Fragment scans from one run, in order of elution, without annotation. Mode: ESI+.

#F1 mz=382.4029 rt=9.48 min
[
183.063[1.87]
282.317[11.47]
283.317[1.82]
296.323[4.30]
312.004[1.79]
338.375[2.68]
340.355[14.29]
340.390[10.83]
341.372[2.28]
341.396[3.76]
366.368[2.36]
380.356[1.87]
380.403[3.14]
382.403[100.00]
]

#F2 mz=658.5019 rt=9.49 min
[
159.120[9.64]
161.135[9.16]
225.072[14.37]
321.119[7.52]
377.251[8.20]
437.228[8.10]
489.346[12.73]
544.356[35.11]
545.360[10.22]
546.376[39.16]
547.370[8.87]
549.335[7.52]
656.487[99.71]
658.501[100.00]
]

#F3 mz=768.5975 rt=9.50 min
[
184.077[32.01]
236.151[55.47]
262.253[100.00]
263.253[21.13]
456.371[33.86]
474.378[84.23]
475.381[28.71]
512.357[28.27]
680.508[17.68]
734.593[35.84]
735.598[19.32]
750.588[52.10]
751.589[25.68]
752.609[16.08]
]

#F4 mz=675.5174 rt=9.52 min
[
153.058[6.10]
177.091[100.00]
193.120[31.42]
198.051[7.13]
209.115[8.72]
223.132[7.65]
265.178[29.93]
337.235[39.28]
338.232[11.55]
435.308[8.50]
546.420[10.82]
587.428[45.80]
588.430[9.89]
657.495[8.40]
]

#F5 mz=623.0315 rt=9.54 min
[
291.938[7.60]
331.955[12.86]
351.958[12.61]
393.971[21.90]
413.975[19.86]
415.973[19.37]
455.986[21.48]
475.993[19.22]
477.989[44.84]
540.006[100.00]
541.010[9.93]
558.014[40.21]
620.704[15.48]
623.031[86.07]
]

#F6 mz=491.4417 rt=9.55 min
[
107.096[3.91]
108.086[2.71]
109.107[6.50]
111.121[3.75]
180.107[2.75]
191.182[2.67]
336.796[3.31]
336.828[2.91]
381.254[2.63]
443.350[2.59]
444.827[2.63]
489.320[2.91]
489.428[32.45]
491.441[100.00]
]

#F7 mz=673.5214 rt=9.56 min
[
107.093[2.59]
177.090[100.00]
178.093[6.65]
193.121[28.39]
194.124[3.02]
201.172[2.60]
249.148[2.11]
265.177[28.59]
266.179[4.12]
337.233[28.54]
338.235[6.59]
497.380[5.23]
499.386[2.96]
547.392[4.37]
]

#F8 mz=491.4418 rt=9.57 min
[
127.147[1.89]
148.084[1.67]
165.133[1.89]
221.046[2.01]
242.287[3.93]
291.284[1.92]
318.790[1.92]
336.815[1.77]
428.384[2.25]
489.357[2.40]
489.428[23.13]
491.440[100.00]
]

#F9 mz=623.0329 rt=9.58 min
[
289.945[10.59]
290.928[6.80]
331.955[12.60]
393.971[25.30]
413.976[10.19]
415.972[14.20]
455.985[16.17]
475.992[23.56]
477.988[37.94]
540.006[88.90]
541.009[12.38]
558.016[26.58]
620.709[9.83]
623.032[100.00]
]

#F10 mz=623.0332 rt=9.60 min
[
289.941[7.33]
331.953[14.74]
351.960[13.82]
393.969[23.18]
413.981[17.10]
415.975[13.51]
455.988[20.44]
475.993[29.77]
477.988[40.37]
540.008[100.00]
541.008[14.39]
558.018[34.04]
620.705[13.06]
623.032[92.54]
]

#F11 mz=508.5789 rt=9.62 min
[
181.168[3.44]
253.264[4.47]
254.251[34.33]
256.263[17.90]
256.298[6.68]
257.299[5.08]
271.268[8.57]
282.279[23.40]
284.297[3.30]
284.334[4.28]
299.304[4.38]
356.386[10.17]
491.479[3.49]
508.577[100.00]
]

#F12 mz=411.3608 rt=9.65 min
[
95.093[12.10]
97.106[6.76]
156.136[6.18]
177.167[6.51]
183.119[8.01]
199.149[6.43]
295.296[8.10]
324.320[10.02]
339.358[5.76]
352.392[65.43]
353.391[19.20]
394.439[100.00]
395.438[44.48]
411.359[31.81]
]

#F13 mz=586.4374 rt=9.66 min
[
282.161[2.75]
306.121[5.63]
342.221[2.10]
362.186[19.45]
363.190[4.57]
418.248[49.32]
419.253[15.50]
474.313[100.00]
475.315[34.94]
476.318[4.26]
530.376[24.44]
531.374[10.91]
558.015[2.28]
586.439[4.45]
]

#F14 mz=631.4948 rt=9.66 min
[
324.207[3.94]
342.217[2.69]
362.188[5.50]
418.248[28.71]
419.248[5.40]
474.312[100.00]
475.316[28.47]
476.326[3.87]
530.376[61.87]
531.380[20.59]
532.386[3.92]
586.440[32.84]
587.445[13.55]
588.447[3.25]
]

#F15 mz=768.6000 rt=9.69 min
[
144.104[13.93]
236.148[57.52]
456.364[17.97]
474.375[100.00]
475.382[28.76]
494.355[11.48]
512.359[20.96]
528.387[13.05]
680.511[13.23]
734.592[74.71]
735.594[25.54]
750.589[57.86]
751.588[30.03]
752.592[11.86]
]

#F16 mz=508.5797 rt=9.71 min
[
102.097[0.52]
226.210[0.96]
256.301[2.96]
257.307[0.59]
282.319[0.74]
284.334[2.25]
285.333[0.74]
340.397[0.51]
356.388[4.42]
357.393[1.89]
506.531[0.58]
506.559[0.73]
508.579[100.00]
]

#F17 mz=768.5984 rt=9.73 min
[
144.105[10.60]
236.150[52.78]
456.364[19.38]
474.376[100.00]
475.383[13.96]
494.346[12.83]
512.360[17.59]
513.361[10.36]
528.393[9.54]
680.514[11.60]
734.594[49.88]
735.594[20.72]
750.588[52.88]
751.585[27.51]
]

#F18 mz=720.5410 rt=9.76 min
[
234.152[11.81]
260.125[16.46]
278.138[15.58]
280.150[13.35]
324.146[10.63]
384.158[9.80]
390.260[12.48]
436.268[21.97]
496.288[46.17]
497.292[20.32]
548.400[11.40]
608.412[55.96]
609.415[22.39]
720.541[100.00]
]

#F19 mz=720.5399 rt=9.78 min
[
234.149[12.43]
260.128[14.92]
278.137[16.98]
280.156[11.26]
324.146[16.55]
340.178[9.50]
384.167[9.07]
390.265[8.94]
436.264[21.28]
452.300[17.93]
496.296[41.82]
608.413[45.61]
609.422[15.56]
720.542[100.00]
]

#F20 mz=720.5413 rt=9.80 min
[
234.147[17.86]
260.124[13.94]
278.135[14.17]
280.157[12.84]
306.133[20.36]
324.141[21.14]
338.158[18.16]
436.268[14.65]
478.284[11.82]
496.286[26.07]
567.326[14.40]
608.415[49.27]
609.414[19.03]
720.541[100.00]
]

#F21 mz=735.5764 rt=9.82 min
[
109.106[3.69]
155.112[3.58]
173.122[3.84]
179.189[3.89]
184.073[9.27]
209.131[3.43]
211.071[4.20]
236.151[4.25]
247.209[3.84]
368.351[4.61]
474.379[12.29]
475.382[6.45]
733.608[3.43]
735.577[100.00]
]

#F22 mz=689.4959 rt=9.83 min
[
101.078[3.31]
269.208[3.86]
307.264[16.56]
308.271[5.98]
465.241[7.47]
467.261[9.15]
577.370[33.13]
578.373[5.94]
579.361[3.86]
579.393[6.53]
580.375[6.43]
686.430[6.43]
687.436[4.30]
689.499[100.00]
]

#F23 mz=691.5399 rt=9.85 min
[
119.093[0.83]
173.099[1.28]
307.252[1.49]
308.268[0.96]
353.117[1.14]
355.144[0.77]
465.241[2.23]
467.259[5.10]
577.368[5.34]
578.381[0.88]
579.383[10.50]
580.400[3.68]
689.497[16.08]
691.541[100.00]
]

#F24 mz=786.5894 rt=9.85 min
[
184.075[87.40]
185.076[4.90]
391.286[2.59]
551.341[2.21]
560.334[2.27]
563.353[2.85]
659.450[2.78]
673.429[2.38]
674.469[12.04]
675.465[5.71]
677.420[3.76]
730.547[2.40]
784.573[13.72]
786.589[100.00]
]

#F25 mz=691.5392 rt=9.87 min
[
307.265[1.49]
308.257[1.41]
355.138[1.24]
449.248[1.35]
465.234[2.19]
467.256[2.92]
577.370[9.06]
578.376[3.85]
579.389[14.42]
580.393[3.55]
581.396[2.36]
635.449[1.23]
689.497[24.26]
691.542[100.00]
]

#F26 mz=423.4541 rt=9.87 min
[
95.084[40.11]
98.111[46.51]
100.081[61.04]
102.100[40.11]
111.121[79.64]
171.117[42.43]
228.227[62.21]
239.122[41.28]
267.261[53.47]
268.266[74.41]
352.353[54.05]
356.382[75.00]
370.370[100.00]
408.458[48.27]
]

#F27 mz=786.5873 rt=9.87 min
[
124.089[2.98]
125.003[3.23]
133.105[2.63]
184.076[100.00]
185.078[6.68]
280.135[2.90]
560.325[3.08]
562.350[2.73]
568.438[3.39]
672.439[6.15]
674.456[14.88]
675.458[3.35]
784.570[17.61]
786.586[78.42]
]

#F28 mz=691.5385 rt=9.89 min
[
173.137[1.48]
307.255[2.29]
308.265[1.91]
340.393[1.31]
465.238[5.05]
466.251[1.40]
467.263[4.80]
468.261[2.15]
577.367[12.51]
578.372[6.14]
579.387[19.96]
580.391[5.34]
689.498[28.96]
691.539[100.00]
]

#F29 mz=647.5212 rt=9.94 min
[
169.114[0.84]
179.115[0.83]
207.096[1.09]
219.174[1.02]
257.139[0.94]
265.099[0.84]
310.336[0.92]
340.394[1.53]
479.335[1.55]
480.357[0.88]
535.306[0.94]
645.379[0.93]
645.496[1.53]
647.523[100.00]
]

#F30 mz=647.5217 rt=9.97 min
[
133.104[0.99]
167.072[0.88]
221.079[0.86]
237.130[0.84]
263.158[0.81]
308.270[1.55]
308.315[0.84]
367.300[0.84]
381.242[0.95]
419.352[0.88]
430.424[0.96]
487.410[1.00]
644.671[0.83]
647.523[100.00]
]

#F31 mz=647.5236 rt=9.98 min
[
113.076[2.32]
135.120[2.32]
201.127[2.36]
269.252[3.50]
309.270[2.28]
353.256[3.16]
356.391[2.28]
371.336[2.36]
395.244[2.21]
426.417[2.24]
534.197[3.62]
615.574[2.21]
645.510[3.39]
647.522[100.00]
]

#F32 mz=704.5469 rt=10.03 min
[
190.123[53.52]
245.118[32.62]
276.157[17.16]
286.143[84.52]
287.149[17.20]
304.155[65.48]
322.166[100.00]
323.169[26.20]
350.160[43.48]
434.290[54.15]
435.292[11.42]
462.286[37.23]
639.495[15.56]
704.544[21.67]
]

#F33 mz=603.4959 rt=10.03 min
[
180.984[0.51]
207.099[0.65]
267.268[1.01]
271.113[0.62]
307.239[0.52]
308.269[0.51]
435.305[0.85]
561.471[0.57]
600.502[0.66]
601.452[0.61]
601.567[0.57]
603.496[100.00]
]

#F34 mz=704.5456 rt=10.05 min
[
190.123[45.14]
245.118[31.93]
263.130[19.03]
286.143[80.96]
287.147[16.36]
304.154[93.41]
322.164[100.00]
350.159[60.45]
434.288[54.15]
435.292[22.72]
462.282[46.95]
463.291[17.16]
592.396[15.65]
639.498[28.47]
]

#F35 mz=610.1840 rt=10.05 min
[
167.056[51.61]
239.094[70.51]
285.011[54.39]
286.018[17.68]
299.060[70.46]
300.060[24.40]
303.017[27.66]
355.072[100.00]
356.072[53.12]
357.063[17.47]
418.989[17.68]
606.661[34.59]
607.657[38.18]
608.667[68.26]
]

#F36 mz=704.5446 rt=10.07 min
[
190.124[29.69]
245.119[29.88]
263.129[12.65]
276.161[13.07]
286.143[81.30]
287.151[12.62]
304.153[48.93]
322.164[100.00]
323.168[16.04]
350.161[60.74]
434.289[41.82]
462.284[44.56]
463.283[15.89]
704.544[19.23]
]

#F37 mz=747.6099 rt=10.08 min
[
97.126[1.94]
109.106[3.25]
173.122[2.02]
184.074[2.02]
207.104[2.40]
211.151[2.30]
221.156[2.20]
393.303[2.33]
433.323[2.33]
437.333[1.94]
605.546[3.20]
657.441[1.92]
745.599[2.91]
747.612[100.00]
]

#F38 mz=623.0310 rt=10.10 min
[
289.939[15.61]
300.327[16.12]
331.955[12.98]
351.963[12.21]
393.970[27.01]
415.976[13.48]
455.985[17.66]
475.999[23.46]
477.987[44.89]
540.005[87.32]
541.016[16.07]
558.016[42.30]
620.708[25.83]
623.033[100.00]
]

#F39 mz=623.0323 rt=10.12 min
[
289.942[11.04]
300.330[26.04]
331.954[18.33]
353.961[12.22]
393.971[29.95]
413.979[17.35]
455.989[14.16]
475.994[38.55]
477.990[59.43]
540.006[93.31]
541.014[17.70]
558.011[36.40]
620.703[29.45]
623.031[100.00]
]

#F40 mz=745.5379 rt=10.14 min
[
247.131[4.77]
317.212[5.01]
335.219[16.15]
433.307[100.00]
434.307[24.65]
435.318[5.85]
492.318[15.58]
493.320[4.55]
505.328[7.79]
657.447[29.08]
658.455[13.99]
727.538[6.42]
728.526[3.74]
745.532[10.77]
]

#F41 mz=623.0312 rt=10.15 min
[
287.946[13.68]
300.328[22.35]
331.953[26.03]
393.973[36.59]
413.975[22.69]
415.968[19.15]
455.984[26.52]
475.991[24.78]
477.984[44.96]
540.004[100.00]
541.010[12.34]
558.014[38.88]
620.706[48.92]
623.032[91.03]
]

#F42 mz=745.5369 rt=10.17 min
[
109.105[7.56]
283.263[7.37]
335.214[12.82]
433.305[100.00]
434.313[38.21]
491.314[13.15]
492.322[24.87]
493.328[8.89]
505.332[24.82]
551.327[7.94]
616.446[52.98]
617.445[15.59]
657.440[11.77]
745.539[10.95]
]

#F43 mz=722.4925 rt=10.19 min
[
439.201[13.09]
440.202[3.46]
495.265[71.68]
496.270[19.96]
551.327[73.63]
552.331[25.71]
553.336[5.74]
607.390[53.32]
608.395[21.44]
609.398[4.11]
663.452[27.61]
664.455[13.72]
685.435[100.00]
686.436[5.70]
]

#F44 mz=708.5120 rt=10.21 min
[
283.265[7.63]
439.203[20.91]
495.265[100.00]
496.269[31.74]
497.271[5.68]
551.329[98.00]
552.332[35.47]
553.332[7.85]
607.390[81.93]
608.396[33.59]
609.401[6.24]
663.455[41.82]
664.459[16.39]
665.461[7.26]
]

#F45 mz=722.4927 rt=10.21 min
[
439.201[18.49]
440.206[6.35]
495.266[83.20]
496.268[23.97]
551.328[91.26]
552.331[33.98]
553.333[7.32]
607.392[60.84]
608.395[25.02]
609.402[5.93]
663.454[28.86]
664.456[14.92]
685.435[100.00]
686.441[7.34]
]

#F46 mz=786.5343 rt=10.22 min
[
122.101[3.82]
123.096[13.00]
124.091[100.00]
125.088[14.33]
184.075[12.49]
439.203[4.32]
495.263[28.74]
496.275[8.07]
551.329[30.93]
552.330[11.57]
607.385[26.73]
608.395[11.74]
663.449[12.68]
664.453[4.33]
]

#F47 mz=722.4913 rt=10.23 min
[
439.202[11.89]
440.207[3.12]
495.265[62.11]
496.267[20.10]
497.273[2.94]
551.327[59.72]
552.332[20.52]
607.390[46.61]
608.396[18.42]
609.396[4.88]
663.453[23.67]
664.457[10.40]
685.435[100.00]
686.437[5.54]
]

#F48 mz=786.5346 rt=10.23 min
[
122.102[3.24]
123.096[9.53]
124.091[100.00]
125.087[17.42]
184.075[11.98]
439.202[4.30]
495.264[20.32]
496.266[5.49]
551.324[24.90]
552.330[7.95]
607.386[19.52]
608.392[9.81]
663.456[11.13]
664.458[5.05]
]

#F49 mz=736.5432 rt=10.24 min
[
144.104[23.68]
157.109[21.06]
259.241[24.27]
283.260[27.49]
309.279[100.00]
310.285[79.83]
474.392[33.91]
495.274[48.24]
551.327[52.64]
552.327[26.03]
569.409[23.39]
607.395[47.66]
663.457[25.73]
734.614[21.92]
]

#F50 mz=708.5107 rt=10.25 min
[
283.263[4.69]
439.202[18.80]
440.205[4.60]
495.264[98.00]
496.268[27.69]
551.327[100.00]
552.330[34.74]
553.335[6.56]
607.390[80.42]
608.394[31.15]
609.397[7.09]
663.452[49.46]
664.456[19.53]
665.460[5.23]
]

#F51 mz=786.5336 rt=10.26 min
[
122.101[4.37]
123.095[9.88]
124.091[100.00]
125.086[14.09]
184.074[25.24]
439.192[2.50]
495.268[12.38]
496.270[5.69]
551.326[11.88]
552.336[6.92]
607.387[9.13]
608.391[4.56]
663.451[5.26]
664.455[2.49]
]

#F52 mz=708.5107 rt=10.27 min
[
439.202[18.75]
440.205[4.53]
495.265[95.36]
496.268[26.56]
497.271[4.47]
551.327[100.00]
552.331[34.77]
553.335[7.58]
607.390[77.73]
608.393[31.64]
609.396[6.57]
663.453[48.75]
664.456[22.56]
665.461[4.46]
]

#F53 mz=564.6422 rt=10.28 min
[
107.096[0.55]
141.099[0.54]
150.136[0.55]
256.300[1.11]
282.278[1.57]
284.331[0.88]
310.306[0.89]
312.356[0.91]
340.397[0.67]
561.399[0.73]
562.375[0.57]
562.630[1.13]
564.642[100.00]
]

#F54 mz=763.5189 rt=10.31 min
[
98.073[6.39]
100.121[4.79]
101.077[100.00]
102.075[5.13]
102.134[56.30]
181.111[5.13]
184.078[5.53]
236.152[8.67]
275.198[5.36]
351.221[4.68]
474.376[6.33]
498.371[11.75]
760.615[11.18]
761.608[6.73]
]

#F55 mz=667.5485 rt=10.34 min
[
283.257[1.32]
284.267[2.97]
300.329[1.17]
439.199[1.74]
440.205[2.36]
495.263[2.38]
496.268[5.97]
497.275[1.39]
552.331[2.42]
553.332[1.91]
607.393[1.12]
608.391[1.51]
665.742[1.30]
667.549[100.00]
]

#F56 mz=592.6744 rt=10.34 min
[
111.126[0.94]
123.032[0.76]
211.093[0.74]
226.248[0.80]
273.298[0.73]
284.325[1.68]
300.283[0.73]
340.392[1.09]
352.403[0.87]
356.388[6.97]
357.390[1.76]
590.551[0.79]
590.659[5.99]
592.673[100.00]
]

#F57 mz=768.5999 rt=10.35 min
[
236.154[56.25]
456.368[21.75]
474.378[100.00]
475.385[25.46]
512.356[23.16]
528.393[11.09]
640.478[29.08]
680.516[13.21]
734.592[50.88]
735.600[21.35]
750.589[79.35]
751.604[28.10]
752.588[12.07]
768.595[10.38]
]

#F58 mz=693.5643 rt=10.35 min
[
111.083[0.96]
137.101[0.83]
165.057[0.63]
169.046[0.65]
283.264[0.90]
300.303[0.61]
307.237[1.02]
309.281[0.96]
310.282[1.83]
311.282[1.07]
312.280[0.60]
677.639[0.61]
691.482[0.93]
693.563[100.00]
]

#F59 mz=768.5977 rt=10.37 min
[
144.106[9.44]
236.151[52.49]
402.246[11.36]
456.370[14.78]
474.377[100.00]
475.378[26.39]
512.359[27.88]
640.482[27.44]
680.510[16.15]
732.566[10.25]
734.593[49.56]
735.599[24.93]
750.590[57.03]
751.592[39.53]
]

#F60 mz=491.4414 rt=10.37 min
[
180.092[5.26]
193.125[7.18]
239.250[5.78]
242.282[8.50]
270.321[5.61]
289.807[5.17]
318.793[4.82]
340.391[5.44]
379.788[4.91]
489.242[5.26]
489.293[10.60]
489.442[9.47]
491.442[100.00]
]

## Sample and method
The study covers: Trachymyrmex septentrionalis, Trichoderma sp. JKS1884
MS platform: maXis
Extract: dichloromethane:methanol 2:1
Treatment: Trichoderma sp. JKS1884
Time: day 4
Material: fungus garden
Study: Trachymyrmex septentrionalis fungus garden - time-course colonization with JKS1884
